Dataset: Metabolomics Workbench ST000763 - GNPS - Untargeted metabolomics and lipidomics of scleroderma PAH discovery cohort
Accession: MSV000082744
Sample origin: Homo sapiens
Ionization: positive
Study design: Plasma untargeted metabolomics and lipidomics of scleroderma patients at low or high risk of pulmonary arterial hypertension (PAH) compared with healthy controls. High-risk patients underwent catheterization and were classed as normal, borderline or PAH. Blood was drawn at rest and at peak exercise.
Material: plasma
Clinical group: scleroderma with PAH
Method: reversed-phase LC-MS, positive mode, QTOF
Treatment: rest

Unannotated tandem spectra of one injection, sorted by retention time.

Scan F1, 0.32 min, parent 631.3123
155.063 53; 173.073 57; 217.098 100; 261.122 15; 316.139 13; 345.139 32; 389.165 39; 433.188 88; 477.216 30; 527.733 15; 561.232 16; 605.254 28; 613.766 21; 622.773 27

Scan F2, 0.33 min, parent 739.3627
155.071 13; 173.081 13; 217.107 24; 345.155 6; 389.180 12; 433.208 28; 477.230 8; 561.255 5; 605.280 7; 649.306 18; 693.334 8; 721.838 6; 730.850 7; 739.361 100

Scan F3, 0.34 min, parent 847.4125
155.069 6; 173.080 4; 217.107 8; 389.179 6; 433.206 14; 477.233 3; 561.251 3; 605.283 4; 649.308 8; 693.329 4; 821.370 3; 838.883 5; 841.726 2; 847.408 100

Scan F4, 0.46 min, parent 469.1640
332.137 4; 359.072 1; 378.099 1; 388.194 2; 396.095 1; 396.110 3; 409.161 13; 416.287 2; 416.315 6; 434.321 2; 452.164 17; 452.185 3; 452.331 3; 469.162 100

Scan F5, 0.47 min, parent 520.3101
88.113 44; 219.168 2; 219.179 2; 344.122 7; 422.060 1; 437.181 2; 438.021 2; 438.195 3; 450.192 2; 460.135 1; 478.190 1; 485.333 2; 503.315 5; 520.311 100

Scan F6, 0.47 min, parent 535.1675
102.127 1; 233.019 1; 255.131 1; 359.086 6; 409.183 2; 431.141 1; 437.181 1; 437.199 2; 453.166 30; 475.302 1; 517.188 1; 535.166 100

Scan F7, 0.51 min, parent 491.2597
59.063 8; 119.084 2; 409.161 100; 431.143 7; 474.244 2; 474.286 3

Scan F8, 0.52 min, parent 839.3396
425.136 38; 453.167 100; 839.339 13

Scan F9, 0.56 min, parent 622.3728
207.993 3; 208.139 7; 219.174 50; 337.113 2; 387.180 13; 404.212 6; 432.234 4; 437.187 5; 437.204 12; 438.210 3; 578.229 3; 605.244 3; 605.274 3; 622.379 100

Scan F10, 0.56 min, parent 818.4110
119.086 11; 135.081 3; 267.123 2; 281.139 6; 387.180 29; 404.206 17; 415.212 100; 432.238 50; 818.413 27

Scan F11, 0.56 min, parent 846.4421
119.085 14; 135.080 6; 281.138 14; 295.118 5; 397.201 5; 415.210 100; 432.237 48; 846.439 18

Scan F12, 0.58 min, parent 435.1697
119.086 23; 120.088 23; 121.092 7; 135.080 9; 136.083 9; 137.086 4; 165.029 2; 183.041 4; 229.002 8; 283.144 3; 284.146 5; 417.217 5; 418.220 100; 435.170 16

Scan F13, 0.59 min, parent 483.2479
69.048 22; 107.084 2; 119.085 11; 135.080 6; 382.187 1; 412.323 1; 415.210 29; 423.212 2; 423.232 2; 430.296 3; 447.334 1; 448.331 6; 466.335 3; 483.250 100

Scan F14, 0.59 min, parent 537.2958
123.092 75; 259.090 3; 437.198 4; 453.163 29; 454.167 14; 455.166 100; 475.145 31; 475.163 10; 537.302 3

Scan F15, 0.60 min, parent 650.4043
86.097 3; 119.085 5; 219.174 43; 235.180 88; 236.135 3; 236.183 61; 415.212 21; 432.237 10; 437.186 4; 650.403 100

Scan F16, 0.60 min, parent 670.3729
152.060 3; 165.071 3; 167.085 81; 256.170 100; 256.263 2; 415.213 18; 432.236 5; 438.197 2; 454.175 3; 670.370 32

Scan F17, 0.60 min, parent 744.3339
119.083 8; 182.062 2; 330.127 100; 330.184 2; 330.258 27; 330.298 24; 415.212 66; 432.236 33; 437.193 6; 438.200 6; 453.168 12; 454.164 9; 454.187 3; 744.343 7

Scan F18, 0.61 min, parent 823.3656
409.161 21; 437.193 100; 453.168 2; 823.368 37

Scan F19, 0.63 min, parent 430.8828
119.084 9; 120.090 6; 133.065 100; 135.081 6; 151.074 8; 208.959 6; 279.124 21; 297.134 95; 320.920 6; 367.306 5; 395.293 22; 413.304 20; 414.197 7; 430.884 9

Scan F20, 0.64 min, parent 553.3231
97.077 3; 138.097 5; 139.090 7; 139.124 100; 299.033 4; 437.195 3; 453.161 4; 455.169 13; 491.102 3; 491.113 5; 493.112 3; 536.146 19; 553.324 66

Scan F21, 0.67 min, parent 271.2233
109.097 5; 119.089 7; 147.114 5; 161.125 7; 193.192 6; 211.101 8; 217.194 14; 225.218 5; 229.140 6; 235.203 15; 239.155 7; 253.215 100; 254.185 5; 271.224 46

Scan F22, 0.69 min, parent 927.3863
453.160 13; 513.120 2; 513.179 100; 867.359 41; 927.383 56

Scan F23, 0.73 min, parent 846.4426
119.085 11; 135.080 5; 281.138 12; 295.118 4; 397.202 4; 415.210 100; 432.236 33; 846.439 12

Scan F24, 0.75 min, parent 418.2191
108.087 2; 119.085 51; 120.089 46; 121.092 14; 122.097 2; 133.065 4; 134.068 2; 135.079 7; 136.084 7; 137.086 3; 249.112 2; 267.122 2; 284.147 2; 418.220 100

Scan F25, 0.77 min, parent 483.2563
69.047 100; 119.086 46; 284.176 13; 388.327 17; 402.344 34; 412.327 31; 415.211 96; 423.226 37; 429.335 16; 430.338 56; 448.355 86; 465.358 43; 466.357 37; 466.379 12

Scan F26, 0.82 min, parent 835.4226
287.146 2; 420.202 4; 421.219 100; 437.194 26; 835.420 59

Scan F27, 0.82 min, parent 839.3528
416.215 2; 421.219 2; 423.150 5; 423.219 6; 424.164 8; 424.253 2; 425.147 63; 425.234 5; 440.217 2; 453.168 100; 454.175 16; 455.159 17; 779.373 4; 839.365 16

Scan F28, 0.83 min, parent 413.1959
105.071 5; 119.087 10; 129.055 5; 133.065 100; 135.083 4; 151.076 3; 263.130 24; 279.123 79; 301.151 3; 395.189 12; 395.305 3; 396.287 3; 396.307 3; 413.197 82

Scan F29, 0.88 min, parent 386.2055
83.050 6; 133.064 13; 134.068 4; 145.101 8; 173.096 11; 173.131 5; 183.117 4; 201.125 7; 219.100 5; 257.055 7; 313.120 77; 351.196 5; 369.183 100; 386.211 22

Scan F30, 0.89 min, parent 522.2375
260.992 5; 337.024 10; 393.086 40; 437.192 4; 449.149 100; 505.218 10; 522.238 20

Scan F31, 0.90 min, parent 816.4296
119.086 12; 133.064 12; 135.081 3; 251.129 54; 281.140 9; 367.194 2; 385.202 47; 402.230 32; 415.213 100; 419.188 3; 420.182 2; 432.238 34; 439.242 5; 474.282 4

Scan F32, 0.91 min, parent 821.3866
407.183 90; 437.194 100; 453.166 6; 821.384 49

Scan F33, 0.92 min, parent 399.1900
83.050 5; 119.087 24; 175.014 4; 199.072 5; 227.045 11; 235.145 5; 283.112 7; 287.067 18; 299.158 8; 338.976 6; 339.216 3; 343.130 89; 346.281 4; 399.195 100

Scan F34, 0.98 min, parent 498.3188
100.113 9; 102.127 38; 264.135 2; 283.174 3; 313.122 2; 372.978 3; 399.211 3; 425.108 3; 438.201 14; 445.340 3; 463.347 4; 481.173 8; 481.366 9; 498.317 100

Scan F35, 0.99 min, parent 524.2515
88.113 2; 331.131 12; 339.040 3; 377.090 7; 387.193 6; 395.102 39; 433.154 5; 451.165 100; 507.230 9

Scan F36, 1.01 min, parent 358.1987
88.113 5; 91.055 4; 149.022 6; 173.131 6; 205.087 4; 229.042 7; 256.964 18; 281.208 4; 285.126 4; 313.143 19; 341.093 100; 341.199 8; 341.236 4; 358.202 59

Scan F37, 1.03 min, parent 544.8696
88.113 8; 89.115 2; 102.128 1; 184.071 4; 210.952 1; 322.911 1; 342.904 1; 434.898 1; 482.744 1; 485.098 1; 485.140 1; 489.118 3; 527.889 14; 544.871 100

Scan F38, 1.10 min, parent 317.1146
83.084 4; 110.108 4; 161.132 4; 162.141 3; 196.930 3; 246.229 13; 254.261 5; 256.967 11; 264.239 15; 281.245 4; 282.251 100; 300.222 6; 300.262 55; 317.116 94

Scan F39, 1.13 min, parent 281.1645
57.073 6; 121.029 6; 123.033 4; 135.080 4; 149.024 60; 150.026 77; 151.028 100; 197.161 5; 206.090 6; 207.090 15; 225.097 5; 239.142 4; 263.238 10; 281.165 41

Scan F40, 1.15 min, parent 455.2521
59.063 44; 119.085 5; 279.117 2; 391.353 2; 395.355 1; 397.188 1; 401.346 2; 437.374 2; 438.358 1; 455.251 100

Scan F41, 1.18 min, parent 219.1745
54.989 6; 98.976 100; 105.068 4; 119.084 8; 121.100 4; 133.070 6; 145.101 4; 156.100 5; 158.996 30; 159.033 48; 174.110 6; 189.123 5; 203.140 15; 219.172 77

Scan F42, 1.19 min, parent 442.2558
85.029 9; 88.115 8; 119.085 10; 129.057 4; 133.064 11; 135.078 7; 145.049 5; 263.127 26; 327.286 5; 389.302 4; 397.203 100; 407.231 5; 425.334 4; 442.258 66

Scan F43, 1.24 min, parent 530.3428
88.113 35; 100.113 2; 179.142 3; 263.237 4; 281.246 23; 299.258 6; 317.269 16; 389.269 17; 415.220 2; 470.175 2; 477.386 2; 495.390 3; 513.407 8; 530.343 100

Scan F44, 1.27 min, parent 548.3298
125.001 1; 184.073 40; 186.077 1; 385.276 1; 407.257 1; 425.272 2; 445.226 2; 475.116 3; 475.136 1; 487.217 4; 505.231 21; 530.270 1; 531.193 4; 548.333 100

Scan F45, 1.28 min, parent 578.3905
184.073 10; 451.163 4; 502.330 5; 520.339 100; 561.275 3; 578.390 18

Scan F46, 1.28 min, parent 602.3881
104.109 2; 184.073 10; 526.327 5; 544.340 100; 602.393 14

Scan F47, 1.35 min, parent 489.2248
59.063 28; 119.086 4; 120.089 3; 133.066 2; 249.116 2; 281.138 2; 392.347 2; 416.212 7; 418.372 2; 426.225 2; 431.175 2; 454.391 2; 472.271 15; 489.227 100

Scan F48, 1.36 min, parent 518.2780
86.096 3; 88.113 12; 146.981 26; 313.272 41; 459.247 100

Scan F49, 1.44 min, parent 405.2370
129.018 43; 130.022 20; 131.022 20; 139.002 26; 157.012 15; 185.081 38; 186.084 28; 187.086 34; 219.039 14; 261.160 27; 275.104 17; 331.166 50; 363.230 28; 405.237 100

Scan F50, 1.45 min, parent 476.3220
74.098 44; 88.115 2; 133.083 1; 285.252 2; 313.269 2; 364.176 3; 431.172 13; 433.231 2; 435.121 5; 441.233 1; 441.319 8; 459.282 9; 476.325 100

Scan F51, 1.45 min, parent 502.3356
83.087 2; 88.114 1; 100.113 27; 189.166 1; 291.234 1; 313.272 3; 359.207 3; 361.273 5; 399.252 2; 443.275 12; 484.282 4; 485.292 3; 485.346 9; 502.341 100

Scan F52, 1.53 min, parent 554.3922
104.108 3; 184.073 13; 478.327 8; 496.338 100; 554.393 15

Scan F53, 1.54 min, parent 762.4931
104.107 4; 184.073 4; 459.252 5; 460.255 2; 485.776 2; 496.347 2; 515.314 6; 518.324 15; 519.319 7; 520.328 2; 534.291 3; 672.423 2; 704.427 3; 762.492 100

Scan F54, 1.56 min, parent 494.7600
183.040 64; 184.073 28; 228.999 68; 333.165 15; 375.183 55; 379.107 39; 431.175 14; 435.158 37; 435.174 100; 436.169 85; 477.202 27; 477.217 23; 478.223 38; 478.335 32

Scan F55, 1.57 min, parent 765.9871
104.108 2; 459.246 26; 518.320 100; 519.323 6; 765.985 26

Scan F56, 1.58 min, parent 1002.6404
104.109 1; 459.251 1; 478.335 1; 496.337 7; 518.320 9; 519.333 1; 534.296 3; 755.002 1; 991.664 29; 992.675 1; 1002.654 100

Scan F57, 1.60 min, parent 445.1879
159.082 2; 215.143 2; 223.051 12; 241.063 2; 243.175 2; 257.025 2; 257.038 2; 271.204 4; 279.110 4; 279.125 2; 333.063 8; 335.176 4; 389.125 26; 445.190 100

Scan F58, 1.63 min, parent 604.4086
104.108 8; 177.133 5; 184.074 9; 263.164 9; 326.340 3; 459.237 5; 460.252 16; 475.230 8; 496.339 5; 518.315 7; 519.326 40; 546.355 100; 587.403 10; 587.432 3

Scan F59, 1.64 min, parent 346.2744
98.985 11; 115.051 2; 174.994 5; 176.987 5; 247.169 2; 251.003 7; 252.996 10; 268.303 2; 284.017 2; 311.249 3; 328.239 2; 329.006 29; 329.242 2; 346.277 100

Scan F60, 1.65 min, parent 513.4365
89.061 17; 90.063 3; 133.085 32; 134.089 10; 177.111 13; 178.115 6; 221.137 4; 239.148 3; 250.985 5; 283.174 3; 327.200 85; 328.203 100; 457.151 36; 496.391 42
